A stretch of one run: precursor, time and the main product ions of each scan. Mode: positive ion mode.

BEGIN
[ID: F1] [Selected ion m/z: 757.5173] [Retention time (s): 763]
Peak|mass|rel_int
1|227.202|14
2|715.410|4
3|754.515|3
4|755.520|4
5|757.517|100
END

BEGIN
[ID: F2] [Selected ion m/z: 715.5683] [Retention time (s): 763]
Peak|mass|rel_int
1|255.231|1
2|713.491|24
3|713.549|16
4|713.991|18
5|715.568|100
END

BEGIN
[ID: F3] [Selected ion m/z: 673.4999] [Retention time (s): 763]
Peak|mass|rel_int
1|255.231|1
2|256.237|2
3|309.281|2
4|669.965|3
5|670.473|3
6|670.521|8
7|670.974|2
8|671.524|3
9|673.500|100
END

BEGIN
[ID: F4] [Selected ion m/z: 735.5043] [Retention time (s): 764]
Peak|mass|rel_int
1|117.090|4
2|281.250|4
3|671.369|5
4|735.504|100
END

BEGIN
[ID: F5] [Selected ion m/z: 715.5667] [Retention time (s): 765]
Peak|mass|rel_int
1|713.491|32
2|713.549|40
3|713.899|1
4|713.991|23
5|715.566|100
END

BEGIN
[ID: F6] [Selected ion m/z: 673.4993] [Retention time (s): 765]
Peak|mass|rel_int
1|669.972|7
2|670.467|9
3|670.529|13
4|670.966|5
5|671.535|8
6|673.500|100
END

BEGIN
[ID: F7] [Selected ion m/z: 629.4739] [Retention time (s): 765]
Peak|mass|rel_int
1|309.278|4
2|626.502|12
3|627.503|5
4|629.474|100
END

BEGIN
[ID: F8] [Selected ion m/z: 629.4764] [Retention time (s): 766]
Peak|mass|rel_int
1|626.497|8
2|627.509|6
3|629.476|100
END

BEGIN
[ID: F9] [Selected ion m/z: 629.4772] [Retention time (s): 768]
Peak|mass|rel_int
1|625.941|3
2|626.508|6
3|627.514|3
4|629.479|100
END

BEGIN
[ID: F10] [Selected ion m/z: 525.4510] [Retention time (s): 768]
Peak|mass|rel_int
1|522.600|26
2|523.435|81
3|523.602|20
4|525.451|100
END

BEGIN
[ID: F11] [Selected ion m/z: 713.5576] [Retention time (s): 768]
Peak|mass|rel_int
1|713.494|22
2|713.556|100
3|713.998|18
END

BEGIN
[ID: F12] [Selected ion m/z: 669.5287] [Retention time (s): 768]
Peak|mass|rel_int
1|255.233|4
2|313.301|2
3|666.629|3
4|669.529|100
END

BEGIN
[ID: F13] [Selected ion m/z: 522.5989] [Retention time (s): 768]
Peak|mass|rel_int
1|522.599|100
END

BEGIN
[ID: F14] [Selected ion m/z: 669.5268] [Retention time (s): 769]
Peak|mass|rel_int
1|227.204|1
2|255.234|2
3|667.512|1
4|669.527|100
END

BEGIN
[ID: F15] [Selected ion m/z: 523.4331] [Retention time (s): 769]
Peak|mass|rel_int
1|250.251|4
2|270.313|3
3|278.293|2
4|298.348|4
5|523.433|100
END

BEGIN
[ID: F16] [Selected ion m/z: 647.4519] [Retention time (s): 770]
Peak|mass|rel_int
1|227.202|18
2|228.201|7
3|281.252|6
4|647.452|100
END

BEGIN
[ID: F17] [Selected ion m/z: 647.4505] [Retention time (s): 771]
Peak|mass|rel_int
1|227.198|11
2|281.247|5
3|647.449|100
END

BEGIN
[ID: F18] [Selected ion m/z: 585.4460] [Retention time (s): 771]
Peak|mass|rel_int
1|582.414|9
2|582.475|18
3|582.918|9
4|583.480|17
5|585.447|100
END

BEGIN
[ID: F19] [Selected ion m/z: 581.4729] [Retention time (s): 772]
Peak|mass|rel_int
1|255.234|21
2|256.236|5
3|581.473|100
END

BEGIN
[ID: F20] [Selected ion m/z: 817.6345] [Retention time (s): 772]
Peak|mass|rel_int
1|815.598|4
2|815.637|5
3|817.634|100
END

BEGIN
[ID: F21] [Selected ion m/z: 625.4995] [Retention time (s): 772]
Peak|mass|rel_int
1|255.233|4
2|625.499|100
END

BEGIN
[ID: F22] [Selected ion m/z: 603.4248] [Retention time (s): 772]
Peak|mass|rel_int
1|227.197|4
2|603.425|100
END

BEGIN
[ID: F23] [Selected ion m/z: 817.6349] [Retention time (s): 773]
Peak|mass|rel_int
1|815.597|4
2|817.635|100
END

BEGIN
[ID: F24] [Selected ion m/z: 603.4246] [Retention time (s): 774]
Peak|mass|rel_int
1|227.201|7
2|603.425|100
END

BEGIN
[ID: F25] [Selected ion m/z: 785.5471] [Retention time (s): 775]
Peak|mass|rel_int
1|173.154|6
2|185.132|5
3|785.546|100
END

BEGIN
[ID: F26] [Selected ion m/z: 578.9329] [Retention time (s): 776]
Peak|mass|rel_int
1|227.202|100
2|255.229|53
3|577.385|82
END

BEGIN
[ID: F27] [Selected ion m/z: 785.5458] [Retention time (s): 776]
Peak|mass|rel_int
1|173.151|7
2|782.053|5
3|785.546|100
END

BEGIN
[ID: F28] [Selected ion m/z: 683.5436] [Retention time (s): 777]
Peak|mass|rel_int
1|647.454|4
2|681.507|21
3|683.543|100
END

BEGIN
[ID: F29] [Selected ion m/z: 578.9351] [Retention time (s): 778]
Peak|mass|rel_int
1|227.201|100
2|228.206|30
END

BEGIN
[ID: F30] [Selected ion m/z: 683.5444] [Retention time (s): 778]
Peak|mass|rel_int
1|269.250|5
2|647.957|3
3|681.515|12
4|683.544|100
END

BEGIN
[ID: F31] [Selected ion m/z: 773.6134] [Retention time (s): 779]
Peak|mass|rel_int
1|771.593|14
2|773.613|100
END

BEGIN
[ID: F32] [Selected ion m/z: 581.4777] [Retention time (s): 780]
Peak|mass|rel_int
1|228.205|1
2|581.477|100
END

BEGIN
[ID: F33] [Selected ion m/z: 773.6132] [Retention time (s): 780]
Peak|mass|rel_int
1|771.601|13
2|773.611|100
END

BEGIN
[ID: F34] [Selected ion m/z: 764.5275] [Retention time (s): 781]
Peak|mass|rel_int
1|175.134|4
2|227.201|21
3|255.232|12
4|761.580|5
5|764.527|100
END

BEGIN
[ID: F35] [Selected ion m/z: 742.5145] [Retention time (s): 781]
Peak|mass|rel_int
1|741.526|5
2|742.512|100
END

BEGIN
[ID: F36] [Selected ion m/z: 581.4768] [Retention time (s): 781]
Peak|mass|rel_int
1|227.201|1
2|581.477|100
END

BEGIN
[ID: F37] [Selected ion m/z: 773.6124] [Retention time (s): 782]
Peak|mass|rel_int
1|743.009|4
2|771.513|2
3|771.594|35
4|773.610|100
END

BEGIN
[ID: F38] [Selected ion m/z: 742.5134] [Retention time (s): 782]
Peak|mass|rel_int
1|741.575|5
2|742.512|100
3|743.013|97
END

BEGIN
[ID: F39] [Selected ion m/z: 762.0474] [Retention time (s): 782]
Peak|mass|rel_int
1|227.203|100
2|729.439|75
3|759.572|73
END

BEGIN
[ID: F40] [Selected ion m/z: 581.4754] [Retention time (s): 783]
Peak|mass|rel_int
1|581.413|4
2|581.475|100
3|581.912|3
END

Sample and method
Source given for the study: Homo sapiens
Instrument: maXis
Run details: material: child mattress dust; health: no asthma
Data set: Mattress Dust
